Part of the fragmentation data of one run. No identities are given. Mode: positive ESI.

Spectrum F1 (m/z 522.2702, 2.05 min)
peakList = {100.0839: 2.5, 121.0355: 4.8, 133.0407: 1.7, 163.0762: 1.9, 164.0848: 14.6, 224.1517: 2.1, 232.0787: 4.0, 240.0636: 100.0, 241.0670: 13.9, 242.0595: 33.1, 243.0636: 2.5, 268.0594: 38.0, 269.0616: 3.9, 270.0569: 7.6, 395.1680: 12.7, 396.1678: 6.4, 397.1599: 5.7, 522.2711: 2.9}

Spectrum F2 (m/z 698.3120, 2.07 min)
peakList = {164.0833: 11.4, 261.1090: 5.9, 290.1274: 8.5, 331.1909: 4.8, 378.2134: 27.8, 379.2202: 6.8, 622.0291: 5.2, 640.3555: 4.9, 695.3208: 4.7, 698.3143: 100.0}

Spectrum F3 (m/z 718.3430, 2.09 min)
peakList = {100.0829: 5.6, 121.0365: 4.7, 164.0840: 3.9, 190.0679: 5.3, 282.0764: 100.0, 283.0789: 19.3, 284.0737: 28.0, 285.0730: 5.1, 310.0728: 74.4, 311.0760: 14.6, 312.0703: 24.2, 313.0724: 4.3, 437.1768: 72.6, 438.1805: 19.0, 439.1735: 21.2, 564.2800: 37.7, 565.2839: 9.9, 566.2778: 11.7}

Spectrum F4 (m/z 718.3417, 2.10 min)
peakList = {121.0376: 4.9, 190.0656: 5.5, 282.0764: 100.0, 283.0796: 15.5, 284.0737: 31.0, 285.0772: 6.6, 310.0725: 73.1, 311.0760: 12.0, 312.0696: 24.8, 437.1781: 59.4, 438.1798: 13.2, 439.1189: 4.1, 439.1759: 19.0, 440.1798: 4.5, 564.2810: 27.6, 565.2816: 11.4, 566.2776: 9.6, 567.2839: 4.0}

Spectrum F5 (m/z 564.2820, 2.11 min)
peakList = {121.0379: 4.8, 162.0712: 8.2, 163.0758: 5.0, 164.0852: 10.4, 190.0702: 4.8, 282.0760: 100.0, 283.0766: 13.4, 284.0127: 6.5, 284.0746: 28.5, 310.0724: 28.1, 311.0709: 5.9, 312.0653: 10.6, 437.1766: 16.3, 564.2856: 5.5}

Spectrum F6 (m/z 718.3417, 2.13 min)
peakList = {100.0832: 5.1, 121.0378: 4.0, 190.0661: 3.6, 282.0758: 100.0, 283.0797: 15.7, 284.0152: 6.7, 284.0740: 31.2, 310.0728: 69.9, 311.0761: 13.7, 312.0116: 5.1, 312.0703: 24.5, 437.1787: 56.3, 438.1823: 16.8, 439.1766: 19.1, 440.1791: 4.1, 564.2827: 34.3, 565.2853: 11.4, 566.2793: 11.2}

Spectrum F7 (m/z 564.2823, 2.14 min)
peakList = {100.0815: 4.1, 121.0385: 5.4, 162.0671: 8.2, 163.0810: 4.6, 164.0843: 3.2, 190.0677: 3.6, 282.0760: 100.0, 283.0791: 12.6, 284.0147: 5.5, 284.0744: 36.3, 285.0760: 5.3, 310.0726: 39.9, 311.0767: 6.6, 312.0089: 3.5, 312.0685: 7.9, 437.1763: 15.8, 438.1810: 6.9, 439.1772: 8.6}

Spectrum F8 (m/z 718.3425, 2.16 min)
peakList = {100.0824: 5.4, 121.0376: 4.6, 282.0765: 100.0, 283.0801: 14.9, 284.0156: 7.7, 284.0735: 30.3, 286.0129: 5.1, 310.0731: 63.8, 311.0758: 11.3, 312.0111: 8.4, 312.0706: 20.1, 437.1784: 54.2, 438.1821: 14.3, 439.1162: 5.3, 439.1762: 18.8, 564.2825: 28.9, 565.2847: 8.5, 566.2795: 11.1}

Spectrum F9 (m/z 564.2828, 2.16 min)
peakList = {121.0394: 7.7, 162.0703: 6.2, 163.0755: 3.8, 164.0849: 5.9, 190.0665: 6.2, 282.0764: 100.0, 283.0802: 18.9, 284.0162: 13.2, 284.0734: 28.5, 285.0798: 6.4, 286.0120: 4.7, 310.0721: 39.2, 312.0122: 4.5, 312.0695: 8.5, 437.1772: 16.0, 439.1190: 3.3, 439.1733: 6.6, 564.2829: 3.8}

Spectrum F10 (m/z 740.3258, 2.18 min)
peakList = {100.0857: 2.8, 285.1600: 2.3, 299.0766: 2.8, 328.0645: 2.7, 378.2141: 7.6, 379.2119: 3.5, 455.1694: 2.5, 456.1736: 2.6, 622.0241: 4.1, 622.3385: 25.6, 623.3386: 9.6, 624.3463: 6.9, 640.3508: 2.6, 736.3750: 2.4, 737.3766: 13.8, 740.3266: 100.0}

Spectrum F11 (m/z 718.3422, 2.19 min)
peakList = {100.0831: 5.5, 282.0764: 100.0, 283.0802: 14.6, 284.0154: 15.2, 284.0740: 30.8, 286.0129: 11.1, 310.0727: 63.8, 311.0763: 11.6, 312.0119: 14.1, 312.0707: 18.8, 314.0105: 8.6, 437.1787: 55.6, 438.1818: 13.9, 439.1176: 8.8, 439.1757: 17.3, 564.2825: 28.2, 565.2849: 10.3, 566.2790: 10.9}

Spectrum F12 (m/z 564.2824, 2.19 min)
peakList = {121.0376: 7.0, 163.0771: 5.4, 164.0853: 8.5, 190.0668: 11.4, 282.0765: 100.0, 283.0791: 15.0, 284.0154: 22.8, 284.0732: 25.7, 286.0138: 14.5, 310.0735: 41.1, 311.0775: 7.2, 312.0142: 10.4, 312.0689: 13.4, 314.0073: 6.3, 437.1758: 17.4, 439.1116: 6.0, 439.1779: 9.2, 564.2829: 4.8}

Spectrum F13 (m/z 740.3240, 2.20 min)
peakList = {196.1482: 4.9, 224.1474: 5.4, 300.0689: 6.7, 301.0738: 4.6, 313.1071: 3.7, 328.0606: 5.0, 331.1918: 7.2, 373.2066: 5.1, 378.2162: 18.5, 379.2191: 4.8, 455.1707: 4.5, 622.3391: 34.3, 623.3500: 9.9, 640.3404: 3.7, 736.3790: 7.4, 737.3751: 35.3, 738.3743: 8.8, 740.3246: 100.0}

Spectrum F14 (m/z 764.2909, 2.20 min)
peakList = {163.0767: 23.5, 247.1041: 49.4, 326.0279: 81.3, 327.0302: 17.0, 328.0261: 78.6, 329.0272: 20.6, 354.0240: 100.0, 355.0268: 25.6, 356.0233: 93.4, 357.0295: 12.8, 481.1294: 77.7, 482.1326: 25.4, 483.1273: 75.7, 484.1326: 16.6, 608.2315: 43.3, 609.2358: 18.1, 610.2314: 48.2, 611.2344: 15.7}

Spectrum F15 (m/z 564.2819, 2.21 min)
peakList = {121.0378: 11.0, 162.0685: 8.7, 163.0754: 4.4, 164.0848: 18.8, 190.0672: 8.4, 282.0763: 100.0, 283.0794: 21.2, 284.0142: 31.9, 284.0736: 26.6, 286.0139: 17.0, 310.0723: 34.5, 312.0117: 13.5, 312.0694: 9.9, 314.0110: 6.2, 437.1809: 13.3, 438.1838: 4.7, 439.1166: 7.9, 439.1722: 4.9}

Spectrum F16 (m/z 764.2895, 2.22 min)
peakList = {163.0769: 24.3, 247.1048: 46.0, 326.0284: 100.0, 327.0335: 14.2, 328.0255: 84.3, 329.0297: 17.6, 354.0242: 98.1, 355.0272: 17.9, 356.0229: 95.7, 357.0250: 17.8, 481.1277: 92.8, 482.1334: 22.5, 483.1267: 76.9, 484.1310: 16.7, 608.2339: 54.1, 609.2343: 17.2, 610.2295: 47.6, 611.2304: 16.3}

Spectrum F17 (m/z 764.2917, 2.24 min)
peakList = {163.0770: 23.4, 247.1053: 46.6, 326.0277: 95.3, 327.0297: 16.3, 328.0257: 84.3, 329.0310: 11.5, 354.0243: 100.0, 355.0262: 18.2, 356.0231: 91.2, 357.0260: 12.6, 481.1281: 93.5, 482.1322: 20.0, 483.1268: 77.2, 484.1300: 21.6, 608.2312: 51.0, 609.2344: 17.3, 610.2307: 45.0, 611.2330: 13.7}

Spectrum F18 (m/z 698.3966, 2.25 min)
peakList = {99.0147: 20.4, 100.0176: 1.8, 121.0387: 1.6, 156.0791: 1.6, 164.0849: 100.0, 165.0888: 13.1, 224.1473: 3.3, 248.1146: 1.9, 262.1299: 14.6, 263.1353: 1.9, 276.1067: 1.4, 288.1453: 2.0, 290.1261: 95.9, 291.1290: 18.5, 292.1332: 1.6, 417.2316: 20.9, 418.2352: 6.4, 544.3362: 3.1}

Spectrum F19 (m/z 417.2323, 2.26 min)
peakList = {99.0147: 22.8, 100.0192: 5.2, 121.0387: 8.8, 132.9267: 3.4, 164.0845: 100.0, 165.0882: 18.6, 173.0736: 3.9, 262.1326: 6.8, 290.1257: 11.4, 331.2081: 3.5, 400.3181: 3.5}

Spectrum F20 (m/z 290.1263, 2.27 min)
peakList = {91.0229: 2.8, 99.0144: 44.6, 121.0398: 2.9, 135.0566: 2.2, 147.0552: 6.7, 149.0589: 6.0, 164.0847: 100.0, 165.0879: 15.4, 190.0612: 1.8, 242.2301: 2.3, 256.9233: 2.0}

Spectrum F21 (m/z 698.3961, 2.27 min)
peakList = {99.0144: 16.0, 156.0790: 1.5, 164.0850: 100.0, 165.0883: 11.2, 224.1477: 4.0, 248.1131: 1.4, 262.1300: 12.6, 263.1315: 1.6, 276.1092: 1.2, 290.1264: 89.7, 291.1296: 17.1, 292.1328: 1.9, 417.2314: 18.7, 418.2354: 5.7, 544.3357: 2.9, 545.3395: 1.2}

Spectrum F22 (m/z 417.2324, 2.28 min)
peakList = {99.0144: 24.4, 121.0400: 5.6, 164.0847: 100.0, 165.0867: 10.2, 173.0750: 2.5, 262.1277: 4.1, 290.1263: 10.5, 368.6691: 1.7, 372.3120: 2.1, 400.3245: 1.4, 415.2820: 1.5, 417.2295: 1.3}

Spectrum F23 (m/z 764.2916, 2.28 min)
peakList = {163.0760: 22.9, 247.1046: 44.9, 326.0282: 100.0, 327.0323: 15.3, 328.0262: 90.4, 329.0286: 11.0, 354.0233: 99.4, 355.0277: 13.1, 356.0220: 88.8, 357.0264: 15.5, 481.1285: 77.1, 482.1325: 19.3, 483.1273: 73.3, 484.1319: 18.5, 608.2325: 42.3, 609.2364: 15.2, 610.2304: 39.5, 611.2314: 14.7}

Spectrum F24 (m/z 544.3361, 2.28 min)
peakList = {99.0142: 24.7, 128.0812: 5.7, 156.0790: 5.7, 161.0352: 1.9, 164.0846: 100.0, 165.0888: 12.6, 224.1478: 21.6, 225.1529: 3.9, 232.1102: 1.6, 262.1272: 6.8, 263.1339: 1.6, 290.1270: 60.4, 291.1293: 13.5, 417.2318: 5.7, 418.2326: 2.9, 446.2939: 2.8}

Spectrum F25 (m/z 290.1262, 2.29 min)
peakList = {99.0144: 65.9, 100.0165: 3.0, 117.0314: 1.1, 121.0387: 2.9, 132.0555: 2.7, 133.0619: 1.4, 149.0600: 11.5, 150.0631: 1.1, 164.0850: 100.0, 165.0883: 7.3}

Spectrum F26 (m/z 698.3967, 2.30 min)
peakList = {99.0145: 18.1, 100.0181: 1.1, 156.0793: 1.1, 164.0850: 100.0, 165.0883: 11.6, 224.1477: 3.2, 262.1297: 11.2, 263.1327: 2.1, 290.1263: 92.0, 291.1298: 16.6, 292.1313: 1.7, 417.2321: 19.8, 418.2351: 5.6, 544.3359: 2.3}

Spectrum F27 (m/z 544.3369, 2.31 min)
peakList = {99.0144: 21.6, 128.0804: 3.2, 156.0795: 6.1, 164.0848: 100.0, 165.0880: 11.1, 224.1468: 13.1, 225.1502: 2.2, 262.1287: 5.7, 263.1316: 2.9, 283.1915: 1.9, 290.1260: 46.0, 291.1304: 9.0, 417.2310: 4.6, 418.2301: 2.3, 544.3345: 1.3}

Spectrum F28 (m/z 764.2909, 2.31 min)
peakList = {163.0762: 21.4, 247.1051: 39.7, 326.0278: 96.9, 327.0311: 12.5, 328.0262: 78.4, 329.0298: 15.6, 354.0240: 100.0, 355.0279: 13.9, 356.0226: 91.5, 357.0259: 20.3, 481.1284: 64.1, 482.1332: 17.8, 483.1278: 66.8, 484.1308: 15.9, 608.2328: 36.2, 609.2371: 14.8, 610.2311: 40.2, 611.2329: 14.2}

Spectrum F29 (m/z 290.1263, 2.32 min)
peakList = {99.0145: 66.9, 100.0175: 2.6, 117.0310: 1.0, 121.0381: 2.0, 123.0519: 1.2, 132.0550: 2.5, 133.0632: 1.3, 135.0569: 1.8, 149.0597: 8.2, 164.0849: 100.0, 165.0883: 10.8}

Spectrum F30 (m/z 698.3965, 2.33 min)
peakList = {99.0146: 19.2, 156.0792: 1.1, 164.0850: 100.0, 165.0885: 10.6, 224.1476: 3.7, 262.1298: 11.5, 263.1331: 2.2, 290.1264: 92.8, 291.1298: 17.2, 292.1323: 2.1, 417.2323: 19.5, 418.2354: 5.1, 544.3364: 2.2}

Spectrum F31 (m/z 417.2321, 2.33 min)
peakList = {99.0147: 20.3, 100.0182: 1.4, 121.0381: 3.4, 164.0851: 100.0, 165.0881: 12.5, 262.1299: 3.1, 290.1263: 12.2, 291.1282: 1.2, 417.2339: 1.0}

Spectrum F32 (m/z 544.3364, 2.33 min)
peakList = {99.0146: 21.7, 100.0181: 1.3, 128.0817: 4.1, 156.0796: 7.2, 164.0852: 100.0, 165.0882: 11.6, 224.1479: 14.1, 225.1507: 2.1, 262.1297: 6.5, 263.1334: 1.2, 283.1891: 1.9, 290.1262: 48.2, 291.1295: 9.5, 417.2296: 5.3, 418.2361: 1.8, 446.2952: 1.2}

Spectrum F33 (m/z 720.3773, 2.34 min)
peakList = {282.0762: 18.6, 283.0794: 3.3, 284.0149: 2.1, 284.0738: 6.0, 286.0136: 2.1, 310.0729: 14.6, 311.0759: 2.2, 312.0122: 1.7, 312.0708: 4.0, 312.1100: 4.2, 431.2396: 4.8, 437.1783: 14.1, 438.1823: 2.9, 439.1752: 4.1, 564.2822: 7.3, 565.2838: 2.0, 566.2784: 2.3, 720.3787: 100.0}

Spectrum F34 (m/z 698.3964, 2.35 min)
peakList = {99.0145: 21.1, 100.0179: 1.1, 156.0794: 1.2, 164.0851: 100.0, 165.0884: 11.5, 224.1479: 3.3, 262.1298: 11.9, 263.1328: 2.0, 290.1264: 89.9, 291.1298: 16.0, 292.1319: 1.7, 417.2323: 18.5, 418.2357: 5.1, 544.3359: 2.0}

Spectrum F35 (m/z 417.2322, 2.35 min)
peakList = {99.0146: 22.2, 100.0175: 1.2, 121.0378: 3.0, 149.0600: 1.5, 164.0849: 100.0, 165.0882: 11.0, 166.0905: 1.0, 262.1291: 2.6, 290.1269: 11.0, 291.1292: 1.9}

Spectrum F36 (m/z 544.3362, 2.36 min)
peakList = {99.0144: 20.9, 128.0810: 4.5, 156.0792: 6.3, 164.0851: 100.0, 165.0886: 9.8, 224.1476: 15.8, 225.1507: 1.8, 262.1297: 6.8, 263.1315: 1.0, 283.1874: 2.3, 290.1261: 47.1, 291.1299: 9.8, 292.1321: 1.2, 417.2325: 4.4, 418.2344: 1.4, 446.2947: 1.0}

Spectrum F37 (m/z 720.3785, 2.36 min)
peakList = {282.0766: 10.2, 283.0792: 1.6, 284.0732: 3.1, 310.0724: 7.9, 311.0758: 1.4, 312.0118: 1.0, 312.0709: 2.6, 312.1100: 4.0, 431.2396: 4.6, 432.2433: 0.9, 437.1786: 7.5, 438.1810: 2.0, 439.1772: 2.3, 564.2817: 4.0, 565.2866: 1.3, 566.2792: 1.3, 622.3392: 0.9, 720.3788: 100.0}

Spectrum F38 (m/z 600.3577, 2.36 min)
peakList = {72.0104: 1.7, 100.0823: 5.6, 128.0810: 98.9, 129.0844: 9.5, 156.0788: 100.0, 157.0820: 9.4, 164.0850: 19.0, 165.0875: 2.6, 182.1708: 4.0, 224.1462: 3.1, 255.1939: 3.5, 283.1883: 23.7, 284.1928: 3.8, 301.1789: 2.3, 303.1930: 1.5, 319.1896: 4.8, 446.2979: 21.3, 447.2969: 6.0}

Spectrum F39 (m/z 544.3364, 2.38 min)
peakList = {99.0145: 21.5, 100.0177: 1.4, 128.0811: 3.6, 156.0801: 5.7, 164.0851: 100.0, 165.0882: 11.5, 224.1476: 13.4, 225.1507: 2.2, 262.1299: 6.3, 263.1325: 1.5, 283.1886: 2.4, 290.1263: 45.3, 291.1293: 8.4, 292.1302: 1.2, 417.2310: 4.6, 418.2336: 1.2, 446.2945: 1.3}

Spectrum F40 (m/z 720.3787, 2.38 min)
peakList = {282.0761: 9.4, 283.0790: 1.7, 284.0738: 2.7, 310.0733: 7.5, 311.0765: 1.6, 312.0703: 2.0, 312.1095: 4.7, 368.6665: 0.6, 431.2394: 5.1, 432.2462: 1.2, 437.1779: 6.5, 438.1810: 1.4, 439.1750: 1.9, 564.2816: 3.4, 565.2836: 1.3, 566.2792: 1.1, 622.3408: 0.8, 720.3783: 100.0}

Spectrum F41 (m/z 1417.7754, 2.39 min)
peakList = {720.3790: 100.0, 721.3820: 41.2, 722.3820: 13.6, 723.3826: 2.9}

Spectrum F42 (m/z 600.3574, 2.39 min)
peakList = {72.0118: 1.3, 100.0826: 2.6, 128.0810: 100.0, 129.0843: 7.1, 156.0788: 98.7, 157.0821: 5.7, 164.0849: 21.9, 165.0879: 1.9, 182.1706: 2.8, 224.1460: 2.6, 255.1912: 3.0, 283.1877: 21.6, 284.1897: 2.0, 291.1946: 1.5, 301.1815: 2.4, 319.1897: 4.5, 446.2951: 21.9, 447.2978: 4.2}

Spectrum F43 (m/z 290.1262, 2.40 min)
peakList = {99.0145: 63.7, 100.0178: 2.9, 117.0300: 1.1, 121.0382: 2.4, 132.0549: 2.9, 133.0638: 1.6, 135.0555: 2.6, 149.0600: 8.7, 150.0616: 1.1, 164.0849: 100.0, 165.0880: 10.3}

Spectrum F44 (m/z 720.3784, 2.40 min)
peakList = {282.0767: 8.6, 283.0798: 1.5, 284.0743: 2.9, 310.0726: 7.0, 311.0757: 1.2, 312.0706: 2.2, 312.1096: 4.7, 313.1111: 0.9, 431.2403: 5.5, 432.2411: 1.0, 437.1772: 5.5, 438.1827: 1.5, 439.1759: 1.8, 564.2815: 3.3, 565.2849: 1.2, 566.2816: 1.0, 622.3409: 0.7, 720.3786: 100.0}

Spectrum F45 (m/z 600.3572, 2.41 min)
peakList = {100.0841: 1.3, 128.0812: 100.0, 129.0844: 7.4, 155.0434: 1.2, 156.0791: 94.3, 157.0825: 7.1, 164.0857: 18.9, 165.0890: 2.1, 182.1721: 3.1, 224.1481: 2.4, 255.1952: 3.2, 283.1883: 18.4, 284.1924: 3.6, 291.1930: 2.4, 301.1803: 1.3, 319.1929: 3.2, 446.2962: 16.0, 447.2964: 7.5}

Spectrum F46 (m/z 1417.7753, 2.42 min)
peakList = {720.3793: 100.0, 721.3821: 42.2, 722.3829: 13.7, 723.3805: 3.3}

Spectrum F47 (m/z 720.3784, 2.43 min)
peakList = {282.0760: 6.8, 283.0795: 1.1, 284.0740: 2.1, 310.0728: 4.9, 311.0760: 0.9, 312.0699: 1.6, 312.1093: 4.6, 313.1137: 1.0, 431.2398: 5.7, 432.2444: 1.7, 437.1775: 3.6, 438.1825: 0.8, 439.1783: 1.2, 556.2558: 0.8, 564.2822: 2.4, 566.2787: 0.7, 622.3367: 0.8, 720.3784: 100.0}

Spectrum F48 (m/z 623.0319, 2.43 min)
peakList = {289.9301: 4.2, 331.9435: 8.1, 351.9506: 5.8, 353.9469: 3.6, 393.9630: 16.2, 395.9590: 3.6, 413.9700: 10.8, 415.9660: 10.9, 455.9825: 14.3, 457.9804: 4.3, 475.9890: 15.4, 477.9850: 29.8, 540.0031: 81.0, 541.0071: 9.0, 558.0150: 27.3, 623.0313: 100.0}

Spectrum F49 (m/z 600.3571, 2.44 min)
peakList = {72.0100: 1.7, 99.0135: 1.7, 100.0831: 4.4, 128.0807: 99.0, 129.0855: 5.2, 156.0787: 100.0, 157.0818: 6.9, 164.0839: 19.7, 165.0868: 2.0, 182.1715: 3.3, 224.1479: 3.8, 255.1885: 3.1, 283.1895: 21.2, 284.1919: 3.8, 301.1801: 2.3, 319.1896: 2.9, 446.2931: 16.4, 447.3004: 2.4}

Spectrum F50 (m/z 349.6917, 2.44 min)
peakList = {72.0106: 2.2, 99.0145: 52.7, 100.0179: 2.3, 100.0828: 5.3, 128.0811: 100.0, 129.0848: 7.4, 149.0600: 1.2, 155.0408: 2.3, 156.0789: 46.6, 157.0829: 3.8, 164.0849: 48.6, 165.0880: 4.4, 182.1705: 2.6, 224.1458: 1.4, 255.1925: 1.2, 283.1883: 5.2, 290.1272: 2.4}

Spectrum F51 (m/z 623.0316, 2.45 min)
peakList = {269.9239: 4.1, 289.9310: 7.4, 290.9157: 4.1, 331.9436: 11.3, 351.9501: 7.0, 353.9472: 4.2, 393.9635: 21.1, 395.9602: 4.2, 413.9702: 14.9, 415.9670: 12.5, 455.9825: 17.7, 457.9790: 5.8, 475.9901: 21.7, 477.9852: 34.1, 540.0039: 88.8, 541.0071: 10.0, 558.0148: 30.2, 623.0312: 100.0}

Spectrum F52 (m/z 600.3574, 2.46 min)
peakList = {86.0278: 1.9, 100.0837: 1.9, 128.0809: 100.0, 129.0845: 5.2, 156.0790: 89.7, 157.0826: 9.1, 164.0843: 21.2, 165.0846: 1.7, 182.1701: 4.0, 224.1477: 2.9, 255.1908: 5.3, 283.1889: 22.4, 284.1904: 4.2, 301.1811: 2.9, 319.1883: 3.8, 320.1914: 1.5, 446.2954: 13.3, 447.2972: 3.7}

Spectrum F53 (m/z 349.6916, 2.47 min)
peakList = {72.0106: 2.5, 99.0146: 52.7, 100.0181: 3.2, 100.0830: 4.4, 128.0812: 100.0, 129.0846: 6.9, 149.0602: 1.5, 155.0406: 1.8, 156.0791: 45.5, 157.0820: 3.3, 164.0850: 45.0, 165.0883: 5.2, 182.1701: 2.3, 224.1481: 1.5, 283.1893: 5.6, 290.1264: 3.2}

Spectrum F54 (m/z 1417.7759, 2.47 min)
peakList = {720.3785: 100.0, 721.3817: 41.5, 722.3799: 13.7, 723.3807: 3.0}

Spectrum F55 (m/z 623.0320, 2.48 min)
peakList = {287.9355: 3.8, 289.9305: 6.1, 331.9435: 11.0, 351.9504: 7.6, 353.9463: 4.9, 393.9632: 20.3, 395.9594: 4.2, 413.9705: 14.8, 415.9664: 12.3, 455.9829: 18.3, 457.9772: 6.8, 475.9897: 19.7, 477.9854: 36.4, 478.9845: 4.6, 540.0037: 91.5, 541.0062: 10.0, 558.0148: 30.5, 623.0319: 100.0}

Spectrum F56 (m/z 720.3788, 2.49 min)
peakList = {282.0766: 1.7, 291.1564: 0.8, 310.0715: 1.5, 312.1098: 3.9, 313.1129: 0.8, 431.2403: 4.8, 432.2399: 1.0, 437.1810: 1.1, 556.2554: 0.9, 564.2793: 0.9, 622.3328: 0.7, 720.3789: 100.0}

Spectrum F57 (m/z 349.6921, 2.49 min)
peakList = {72.0107: 3.7, 86.0284: 2.1, 99.0146: 53.7, 100.0174: 1.8, 100.0822: 5.8, 128.0811: 100.0, 129.0843: 6.3, 149.0605: 1.5, 155.0419: 2.2, 156.0791: 50.8, 157.0833: 4.2, 164.0851: 50.3, 165.0887: 5.7, 182.1700: 2.8, 224.1465: 2.0, 255.1887: 1.4, 283.1891: 6.3, 290.1257: 2.9}

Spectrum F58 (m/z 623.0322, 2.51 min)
peakList = {289.9310: 6.7, 331.9439: 10.3, 351.9517: 7.4, 353.9467: 4.1, 373.9572: 4.0, 393.9639: 20.3, 395.9595: 3.9, 413.9714: 12.8, 415.9669: 12.1, 455.9828: 18.3, 457.9788: 4.9, 475.9896: 20.2, 477.9853: 34.1, 478.9837: 3.8, 540.0042: 82.6, 541.0075: 10.3, 558.0161: 30.2, 623.0320: 100.0}

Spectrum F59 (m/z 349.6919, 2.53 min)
peakList = {99.0147: 55.2, 100.0196: 1.8, 100.0829: 5.7, 105.0399: 1.5, 128.0811: 100.0, 129.0838: 9.5, 148.9898: 1.0, 149.0623: 1.6, 155.0421: 2.1, 156.0794: 37.1, 157.0813: 2.6, 164.0847: 41.2, 165.0887: 4.0, 182.1697: 2.0, 224.1461: 3.1, 255.1910: 2.8, 283.1880: 5.6, 290.1218: 1.8}

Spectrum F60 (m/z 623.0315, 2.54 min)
peakList = {287.9346: 4.1, 289.9315: 5.8, 331.9432: 11.5, 351.9507: 7.4, 353.9460: 4.3, 393.9634: 20.4, 395.9594: 4.4, 413.9711: 12.9, 415.9662: 12.4, 455.9815: 16.6, 457.9790: 5.7, 475.9904: 20.9, 477.9857: 34.2, 478.9833: 4.5, 540.0040: 88.2, 541.0064: 9.2, 558.0155: 28.3, 623.0310: 100.0}

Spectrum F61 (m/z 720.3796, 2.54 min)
peakList = {282.0766: 13.9, 283.0803: 3.2, 284.0755: 7.1, 310.0737: 7.5, 311.0747: 3.2, 312.1096: 10.4, 431.2423: 8.8, 432.2476: 3.2, 437.1784: 12.3, 438.1803: 3.0, 564.2806: 5.7, 720.3785: 100.0}

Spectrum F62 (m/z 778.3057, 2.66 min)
peakList = {164.0851: 72.2, 165.0900: 13.4, 176.9329: 57.3, 178.9321: 40.4, 224.1478: 15.8, 290.1278: 10.4, 340.0452: 39.0, 342.0427: 36.0, 343.0455: 10.9, 368.0410: 100.0, 369.0424: 17.6, 370.0398: 68.6, 495.1447: 59.1, 497.1448: 60.5, 498.1425: 12.7, 622.2454: 26.8, 624.2443: 23.2, 625.2490: 9.9}

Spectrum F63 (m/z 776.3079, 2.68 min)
peakList = {164.0842: 82.6, 165.0874: 8.4, 176.9331: 48.8, 178.9312: 67.6, 290.1256: 12.0, 340.0434: 25.8, 342.0441: 31.5, 368.0402: 100.0, 369.0460: 19.4, 370.0391: 86.2, 371.0412: 12.7, 495.1461: 50.7, 496.1490: 25.4, 497.1463: 47.1, 498.1476: 11.8, 622.2493: 19.6, 623.2485: 7.6, 624.2470: 28.4}

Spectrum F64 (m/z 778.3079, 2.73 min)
peakList = {164.0853: 43.0, 176.9338: 25.0, 178.9316: 26.9, 190.0676: 14.6, 224.1478: 15.1, 250.9907: 15.5, 260.1138: 18.4, 340.0474: 36.4, 342.0432: 25.4, 368.0408: 100.0, 370.0370: 92.4, 371.0395: 26.3, 495.1440: 59.1, 496.1459: 29.1, 497.1450: 44.5, 498.1473: 18.8, 622.2504: 25.7, 624.2462: 20.6}

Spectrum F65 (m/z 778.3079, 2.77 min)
peakList = {190.0669: 36.3, 203.0885: 15.6, 250.9924: 21.5, 252.9896: 25.3, 260.1136: 33.3, 308.0160: 15.2, 340.0450: 29.7, 342.0432: 22.1, 368.0405: 96.4, 369.0450: 16.5, 370.0391: 100.0, 371.0420: 17.0, 495.1444: 74.6, 496.1477: 16.0, 497.1445: 51.2, 498.1480: 15.8, 622.2479: 36.1, 624.2460: 32.1}

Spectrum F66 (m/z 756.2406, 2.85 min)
peakList = {100.0822: 16.6, 317.9779: 90.0, 318.9829: 15.0, 319.9774: 100.0, 320.9783: 17.6, 321.9744: 34.4, 345.9751: 77.9, 347.9717: 81.2, 348.9763: 14.4, 349.9714: 20.2, 473.0803: 67.1, 474.0822: 19.2, 475.0779: 81.6, 476.0788: 17.9, 477.0756: 21.6, 600.1847: 38.3, 602.1818: 51.2, 603.1815: 13.9}

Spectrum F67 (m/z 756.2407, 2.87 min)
peakList = {100.0824: 15.8, 317.9781: 84.7, 319.9767: 100.0, 320.9796: 12.5, 321.9741: 24.0, 345.9742: 66.7, 346.9796: 13.4, 347.9723: 79.4, 348.9755: 10.8, 349.9686: 16.3, 473.0797: 66.6, 474.0836: 15.1, 475.0772: 75.4, 476.0807: 13.5, 477.0723: 13.4, 600.1818: 38.5, 602.1803: 42.5, 603.1837: 12.4}

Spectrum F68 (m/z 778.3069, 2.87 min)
peakList = {190.0665: 35.3, 203.0857: 13.8, 250.9914: 20.2, 252.9905: 19.4, 260.1134: 36.0, 310.0149: 13.8, 340.0460: 20.6, 342.0430: 22.0, 368.0405: 100.0, 369.0446: 18.2, 370.0385: 82.5, 371.0429: 17.4, 495.1445: 58.0, 496.1491: 13.1, 497.1451: 44.3, 498.1460: 13.2, 622.2498: 27.1, 624.2483: 24.3}

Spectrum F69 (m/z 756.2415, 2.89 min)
peakList = {100.0827: 13.9, 317.9780: 88.0, 318.9819: 11.8, 319.9759: 100.0, 320.9796: 12.2, 321.9722: 21.2, 345.9753: 62.9, 347.9732: 72.9, 349.9699: 14.0, 473.0791: 51.9, 474.0839: 13.5, 475.0775: 61.1, 476.0808: 15.6, 477.0763: 14.6, 600.1816: 31.1, 602.1800: 35.9, 603.1832: 14.6, 604.1794: 12.5}

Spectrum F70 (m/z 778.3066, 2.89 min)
peakList = {190.0663: 27.8, 250.9914: 19.5, 252.9892: 13.6, 260.1149: 29.3, 308.0171: 13.6, 340.0451: 23.5, 342.0424: 22.7, 368.0408: 100.0, 369.0434: 14.2, 370.0384: 77.5, 371.0405: 17.2, 495.1446: 54.5, 496.1478: 19.0, 497.1430: 47.7, 498.1463: 11.2, 622.2497: 27.0, 624.2459: 27.3, 776.2250: 16.7}

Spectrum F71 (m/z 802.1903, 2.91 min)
peakList = {100.0821: 10.5, 361.9311: 19.7, 363.9283: 100.0, 364.9319: 13.4, 365.9265: 43.1, 389.9251: 16.0, 391.9240: 93.7, 392.9262: 15.0, 393.9227: 38.7, 517.0310: 9.2, 518.0333: 9.1, 519.0283: 73.9, 520.0331: 16.0, 521.0266: 35.7, 522.0267: 7.8, 646.1306: 41.2, 647.1333: 14.4, 648.1292: 22.7}

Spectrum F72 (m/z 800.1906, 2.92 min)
peakList = {100.0830: 13.8, 361.9302: 56.4, 363.9279: 100.0, 364.9319: 12.2, 365.9266: 43.4, 389.9254: 50.4, 391.9238: 85.5, 392.9277: 11.7, 393.9221: 37.6, 517.0297: 40.8, 518.0355: 9.7, 519.0280: 71.3, 520.0338: 18.8, 521.0269: 40.5, 644.1332: 28.4, 646.1302: 44.9, 647.1348: 14.4, 648.1305: 19.8}

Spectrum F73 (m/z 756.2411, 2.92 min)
peakList = {100.0820: 15.9, 317.9785: 73.9, 318.9817: 10.7, 319.9761: 100.0, 320.9805: 12.8, 321.9729: 18.1, 345.9745: 74.4, 347.9719: 69.8, 349.9712: 16.6, 473.0802: 61.1, 474.0822: 13.3, 475.0773: 65.9, 476.0809: 13.7, 477.0760: 19.5, 600.1815: 34.1, 601.1841: 10.4, 602.1826: 35.6, 604.1840: 10.9}

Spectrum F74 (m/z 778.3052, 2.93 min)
peakList = {190.0673: 27.1, 203.0879: 15.8, 250.9898: 14.6, 260.1140: 41.7, 310.0151: 14.2, 340.0439: 21.1, 342.0404: 19.0, 368.0404: 81.6, 369.0453: 19.8, 370.0384: 100.0, 371.0417: 16.5, 495.1445: 49.6, 496.1533: 16.6, 497.1444: 47.3, 498.1465: 13.1, 622.2469: 26.1, 624.2474: 17.7, 776.2265: 22.5}

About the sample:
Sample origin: Moorena bouillonii
MS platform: impact HD
Material: cyanobacterial biomass
Latitude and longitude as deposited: 13.44 N, 144.64 E
Shrimp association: shrimp
Setting: Guam
Extract: dichloromethane-methanol (2:1)
Title: Moorena bouillonii extracts
MassIVE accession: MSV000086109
